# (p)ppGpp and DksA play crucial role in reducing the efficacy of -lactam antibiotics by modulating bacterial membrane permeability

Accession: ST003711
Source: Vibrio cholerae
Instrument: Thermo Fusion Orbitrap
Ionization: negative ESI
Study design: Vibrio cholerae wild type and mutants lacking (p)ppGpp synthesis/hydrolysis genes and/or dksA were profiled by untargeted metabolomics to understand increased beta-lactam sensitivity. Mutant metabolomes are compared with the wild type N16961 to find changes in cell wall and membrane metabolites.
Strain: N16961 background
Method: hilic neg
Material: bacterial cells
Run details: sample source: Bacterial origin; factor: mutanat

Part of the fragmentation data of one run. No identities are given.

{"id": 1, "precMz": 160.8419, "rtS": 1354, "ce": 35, "ions": [[59.0136, 100], [95.0901, 58], [109.1429, 56], [160.8417, 99]]}

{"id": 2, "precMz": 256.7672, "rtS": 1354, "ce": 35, "ions": [[57.9755, 10], [59.0135, 54], [71.8920, 10], [108.9017, 100], [112.9419, 11], [238.7444, 11]]}

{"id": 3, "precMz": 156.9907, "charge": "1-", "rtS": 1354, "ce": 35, "ions": [[59.0135, 100]]}

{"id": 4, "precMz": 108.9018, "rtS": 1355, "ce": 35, "ions": [[52.7653, 89], [61.5253, 100], [83.4915, 94]]}

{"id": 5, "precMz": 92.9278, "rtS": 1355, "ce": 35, "ions": [[50.7705, 53], [59.0134, 67], [65.0141, 100]]}

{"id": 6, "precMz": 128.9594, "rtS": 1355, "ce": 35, "ions": [[52.9459, 81], [60.2170, 79], [68.2452, 88], [71.4826, 86], [73.1073, 95], [105.7333, 100]]}

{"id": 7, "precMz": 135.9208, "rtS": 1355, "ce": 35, "ions": [[61.9880, 100], [65.9732, 15], [75.9807, 18], [96.0786, 20]]}

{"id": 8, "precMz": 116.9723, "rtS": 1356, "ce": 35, "ions": [[59.0134, 83], [73.0289, 40], [76.0537, 31], [87.1004, 32], [99.9253, 100]]}

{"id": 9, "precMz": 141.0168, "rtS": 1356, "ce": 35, "ions": [[59.0135, 100]]}

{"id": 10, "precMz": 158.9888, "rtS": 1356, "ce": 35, "ions": [[59.0135, 100], [61.0176, 5]]}

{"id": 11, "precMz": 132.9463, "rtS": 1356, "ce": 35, "ions": [[59.0135, 100], [62.4114, 19], [63.1736, 22], [64.2667, 19], [64.4352, 20], [70.5033, 22], [85.8831, 23], [88.7290, 20]]}

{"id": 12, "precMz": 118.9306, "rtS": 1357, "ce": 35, "ions": [[59.0135, 100]]}

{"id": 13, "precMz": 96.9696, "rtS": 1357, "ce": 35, "ions": [[50.8299, 23], [54.1324, 23], [55.5155, 24], [57.3489, 24], [57.7902, 24], [60.9926, 100], [63.1204, 29], [65.4833, 27], [66.6622, 27], [80.5560, 22]]}

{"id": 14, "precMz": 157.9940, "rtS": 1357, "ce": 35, "ions": [[59.0135, 100], [60.0168, 27]]}

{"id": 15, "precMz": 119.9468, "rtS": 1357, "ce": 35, "ions": [[59.0135, 100], [60.0168, 6]]}

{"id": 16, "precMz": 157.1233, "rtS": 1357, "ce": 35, "ions": [[59.0135, 100]]}

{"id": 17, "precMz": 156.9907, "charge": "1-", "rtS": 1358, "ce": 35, "ions": [[59.0135, 100]]}

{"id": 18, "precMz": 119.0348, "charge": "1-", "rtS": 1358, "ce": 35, "ions": [[59.0135, 100]]}

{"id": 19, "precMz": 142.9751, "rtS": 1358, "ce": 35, "ions": [[59.0135, 100]]}

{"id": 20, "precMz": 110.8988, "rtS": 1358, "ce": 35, "ions": [[51.4068, 86], [61.0411, 83], [65.5514, 100], [107.0507, 90]]}

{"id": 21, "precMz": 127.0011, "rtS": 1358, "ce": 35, "ions": [[59.0135, 100], [83.8972, 9], [88.0057, 10], [92.9210, 9]]}

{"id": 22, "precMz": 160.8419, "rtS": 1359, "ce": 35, "ions": [[59.0134, 50], [60.0167, 55], [60.6673, 39], [64.1552, 35], [65.7444, 39], [70.3098, 38], [93.2808, 41], [160.8412, 100]]}

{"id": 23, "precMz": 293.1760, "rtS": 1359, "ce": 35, "ions": [[70.0793, 12], [149.9893, 14], [179.1664, 11], [196.8039, 12], [220.1462, 43], [221.1547, 100], [236.1049, 54]]}

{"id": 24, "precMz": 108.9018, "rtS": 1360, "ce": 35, "ions": [[50.7288, 85], [52.3255, 80], [72.4111, 84], [76.9342, 77], [86.0441, 78], [90.7171, 87], [91.1842, 100], [108.9012, 90]]}

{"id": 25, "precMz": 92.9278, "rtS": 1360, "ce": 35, "ions": [[55.6407, 57], [55.6421, 70], [59.0134, 93], [65.0139, 100], [69.1366, 64], [69.2997, 66], [76.1613, 65], [82.7152, 63]]}

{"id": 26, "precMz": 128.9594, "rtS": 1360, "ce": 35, "ions": [[58.6247, 91], [62.8477, 100], [70.2098, 81], [82.0069, 72], [84.3094, 94], [89.5714, 90], [102.5622, 82]]}

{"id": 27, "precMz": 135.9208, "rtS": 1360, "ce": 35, "ions": [[61.9880, 100], [70.9116, 15], [84.0808, 14], [123.0361, 16], [128.9308, 14]]}

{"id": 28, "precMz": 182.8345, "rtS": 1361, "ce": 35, "ions": [[69.0807, 33], [97.8608, 30], [108.9014, 100], [124.0865, 34], [176.2011, 28]]}

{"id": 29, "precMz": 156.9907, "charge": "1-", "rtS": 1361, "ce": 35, "ions": [[59.0135, 100]]}

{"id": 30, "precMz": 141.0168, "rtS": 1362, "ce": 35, "ions": [[59.0135, 100]]}

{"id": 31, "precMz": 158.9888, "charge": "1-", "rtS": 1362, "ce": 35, "ions": [[59.0135, 100], [60.0167, 3], [61.0177, 7]]}

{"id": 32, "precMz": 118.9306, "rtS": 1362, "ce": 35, "ions": [[59.0135, 100]]}

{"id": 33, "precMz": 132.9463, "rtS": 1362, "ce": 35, "ions": [[59.0135, 100], [63.0612, 20], [73.0158, 18], [77.9239, 18], [93.9176, 20]]}

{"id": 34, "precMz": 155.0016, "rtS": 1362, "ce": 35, "ions": [[59.0135, 100]]}

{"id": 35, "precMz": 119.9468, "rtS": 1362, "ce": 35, "ions": [[59.0135, 100], [60.0168, 7]]}

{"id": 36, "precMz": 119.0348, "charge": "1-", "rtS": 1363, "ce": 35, "ions": [[59.0135, 100]]}

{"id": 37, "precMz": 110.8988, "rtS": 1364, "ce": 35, "ions": [[50.7777, 89], [53.6329, 100], [54.1789, 85], [56.4455, 92], [70.6861, 94], [81.7134, 98], [101.5498, 100]]}

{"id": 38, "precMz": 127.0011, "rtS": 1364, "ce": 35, "ions": [[55.1695, 7], [59.0135, 100], [77.1643, 8], [95.5434, 8]]}

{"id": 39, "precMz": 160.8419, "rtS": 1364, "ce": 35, "ions": [[59.0135, 84], [60.0167, 41], [83.9147, 37], [101.0602, 43], [106.8494, 34], [160.8416, 100]]}

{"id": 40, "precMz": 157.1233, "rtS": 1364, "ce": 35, "ions": [[59.0135, 100]]}

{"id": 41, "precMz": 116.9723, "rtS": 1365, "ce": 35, "ions": [[59.0133, 79], [73.0290, 46], [99.9251, 100]]}

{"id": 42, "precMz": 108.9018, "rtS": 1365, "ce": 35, "ions": [[57.1845, 84], [60.7898, 77], [64.8327, 85], [65.1201, 87], [67.4316, 100], [73.4374, 83], [76.6481, 80], [89.7817, 75], [95.2703, 87], [98.4385, 81]]}

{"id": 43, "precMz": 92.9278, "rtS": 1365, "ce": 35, "ions": [[52.6937, 45], [59.0135, 63], [62.8037, 46], [65.0140, 100], [65.6365, 48], [73.8952, 53]]}

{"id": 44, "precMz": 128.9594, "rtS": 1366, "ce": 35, "ions": [[51.6476, 100], [69.4441, 99], [121.1178, 81], [121.5050, 69]]}

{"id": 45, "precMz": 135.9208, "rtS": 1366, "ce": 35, "ions": [[51.4175, 14], [61.9880, 100], [70.8533, 13], [70.8559, 14], [72.2054, 15], [73.1289, 17], [82.4407, 14], [99.7585, 17], [116.4835, 15]]}

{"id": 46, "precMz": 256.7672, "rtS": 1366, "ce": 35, "ions": [[59.0134, 45], [83.9875, 11], [95.0368, 10], [108.9015, 100], [127.0830, 11]]}

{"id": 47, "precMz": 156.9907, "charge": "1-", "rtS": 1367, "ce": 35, "ions": [[59.0135, 100]]}

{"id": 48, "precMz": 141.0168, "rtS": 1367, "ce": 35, "ions": [[59.0135, 100]]}

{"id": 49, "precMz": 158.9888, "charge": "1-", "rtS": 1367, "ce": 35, "ions": [[59.0135, 100], [61.0176, 6]]}

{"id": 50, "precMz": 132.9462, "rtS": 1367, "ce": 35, "ions": [[51.8017, 25], [59.0134, 100], [59.0719, 24], [83.4972, 24], [109.3165, 23]]}

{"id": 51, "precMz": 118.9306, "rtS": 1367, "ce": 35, "ions": [[59.0135, 100]]}
